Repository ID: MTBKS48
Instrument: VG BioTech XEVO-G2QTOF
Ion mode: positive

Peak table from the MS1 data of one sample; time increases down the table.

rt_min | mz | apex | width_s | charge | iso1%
11.78 | 196.062 | 4.1e2 | 1 | - | -
11.79 | 147.932 | 9.9e2 | 9 | - | -
11.80 | 234.964 | 3.7e2 | 3 | - | -
11.81 | 607.285 | 7.0e2 | 1 | 1 | 41
11.81 | 88.075 | 4.1e2 | 1 | - | -
11.82 | 400.194 | 4.5e2 | 1 | - | -
11.82 | 85.076 | 5.4e2 | 1 | - | -
11.83 | 607.298 | 7.9e2 | 1 | - | -
11.83 | 279.091 | 1.0e3 | 1 | - | -
11.83 | 171.149 | 3.6e2 | 1 | - | -
11.84 | 532.359 | 3.5e2 | 1 | - | -
11.84 | 457.268 | 3.4e2 | 1 | - | -
11.85 | 607.288 | 7.2e2 | 2 | - | -
11.85 | 419.314 | 5.8e2 | 1 | - | -
11.86 | 280.094 | 3.7e2 | 2 | - | -
11.86 | 234.022 | 3.7e2 | 0 | - | -
11.86 | 419.318 | 4.8e2 | 1 | - | -
11.88 | 457.278 | 4.4e2 | 1 | - | -
11.88 | 407.292 | 5.5e2 | 1 | - | -
11.89 | 234.018 | 3.9e2 | 2 | - | -
11.91 | 259.170 | 5.8e2 | 2 | - | -
11.91 | 457.272 | 4.9e2 | 5 | - | -
11.92 | 419.317 | 6.5e2 | 3 | - | -
11.93 | 102.130 | 4.8e2 | 1 | - | -
11.93 | 407.288 | 3.5e2 | 0 | - | -
11.94 | 676.673 | 3.6e2 | 2 | - | -
11.94 | 228.196 | 7.9e2 | 1 | - | -
11.94 | 171.146 | 3.6e2 | 2 | - | -
11.94 | 259.174 | 3.5e2 | 2 | - | -
11.94 | 282.276 | 3.3e2 | 2 | - | -
11.94 | 303.308 | 9.5e2 | 2 | - | -
11.94 | 234.018 | 5.2e2 | 2 | - | -
11.96 | 240.231 | 4.2e2 | 2 | - | -
11.97 | 675.683 | 5.2e2 | 2 | - | -
11.97 | 193.159 | 3.8e2 | 2 | - | -
11.97 | 101.071 | 4.2e2 | 4 | - | -
11.97 | 175.147 | 4.4e2 | 3 | - | -
11.97 | 607.285 | 3.4e2 | 1 | - | -
11.97 | 303.301 | 4.8e2 | 1 | - | -
11.97 | 228.196 | 4.6e2 | 1 | - | -
11.97 | 362.245 | 3.3e2 | 2 | - | -
11.98 | 532.356 | 3.4e2 | 1 | - | -
11.98 | 400.190 | 4.2e2 | 3 | - | -
11.98 | 88.076 | 4.0e2 | 1 | - | -
11.98 | 312.329 | 9.3e2 | 1 | - | -
11.98 | 407.300 | 7.8e2 | 5 | - | -
11.98 | 259.170 | 6.9e2 | 4 | - | -
11.99 | 146.981 | 3.9e2 | 1 | - | -
11.99 | 312.334 | 4.6e2 | 1 | - | -
11.99 | 400.198 | 5.5e2 | 5 | - | -
11.99 | 234.017 | 4.3e2 | 1 | - | -
11.99 | 312.322 | 5.4e2 | 2 | - | -
12.00 | 85.076 | 6.7e2 | 1 | - | -
12.00 | 280.097 | 4.7e2 | 1 | - | -
12.00 | 400.204 | 4.7e2 | 1 | - | -
12.00 | 362.240 | 3.6e2 | 1 | - | -
12.01 | 312.326 | 4.5e2 | 1 | - | -
12.02 | 610.178 | 5.7e2 | 1 | - | -
12.02 | 787.482 | 6.1e2 | 1 | - | -
12.02 | 171.149 | 4.0e2 | 3 | - | -
12.02 | 794.583 | 3.7e2 | 2 | - | -
12.03 | 787.495 | 5.2e2 | 1 | 1 | 72
12.03 | 613.492 | 5.0e2 | 1 | - | -
12.04 | 407.300 | 8.0e2 | 2 | - | -
12.04 | 638.215 | 4.5e2 | 1 | - | -
12.04 | 259.175 | 5.7e2 | 1 | - | -
12.04 | 611.198 | 4.7e2 | 1 | - | -
12.04 | 587.473 | 4.5e2 | 2 | - | -
12.04 | 631.112 | 4.2e2 | 1 | - | -
12.04 | 612.174 | 3.6e2 | 1 | - | -
12.04 | 611.188 | 7.5e2 | 3 | - | -
12.04 | 794.566 | 6.5e2 | 2 | 1 | 37
12.04 | 793.567 | 7.0e2 | 3 | - | -
12.04 | 821.606 | 6.6e2 | 1 | - | -
12.04 | 280.097 | 3.7e2 | 2 | - | -
12.04 | 321.315 | 3.4e2 | 1 | - | -
12.05 | 766.544 | 5.3e2 | 2 | - | -
12.05 | 787.430 | 5.6e2 | 3 | - | -
12.05 | 144.978 | 3.5e2 | 1 | - | -
12.05 | 638.218 | 6.5e2 | 3 | - | -
12.05 | 640.216 | 4.6e2 | 1 | - | -
12.05 | 401.193 | 3.7e2 | 1 | - | -
12.06 | 787.441 | 6.2e2 | 1 | - | -
12.06 | 631.120 | 4.9e2 | 3 | 1 | 62
12.06 | 400.190 | 3.9e2 | 1 | - | -
12.06 | 144.983 | 9.6e2 | 2 | - | -
12.06 | 259.169 | 5.9e2 | 2 | - | -
12.06 | 639.218 | 4.2e2 | 2 | - | -
12.06 | 279.098 | 9.8e2 | 1 | - | -
12.06 | 614.490 | 7.2e2 | 2 | - | -
12.06 | 631.107 | 4.0e2 | 2 | - | -
12.06 | 607.291 | 4.0e2 | 3 | - | -
12.07 | 612.184 | 8.0e2 | 1 | 1 | 26
12.07 | 815.500 | 6.0e2 | 1 | 1 | 44
12.07 | 613.502 | 3.8e2 | 1 | - | -
12.07 | 339.340 | 4.5e2 | 1 | - | -
12.07 | 280.096 | 3.6e2 | 1 | - | -
12.08 | 611.183 | 5.7e2 | 1 | - | -
12.08 | 234.021 | 3.5e2 | 1 | - | -
12.08 | 146.980 | 3.4e2 | 2 | - | -
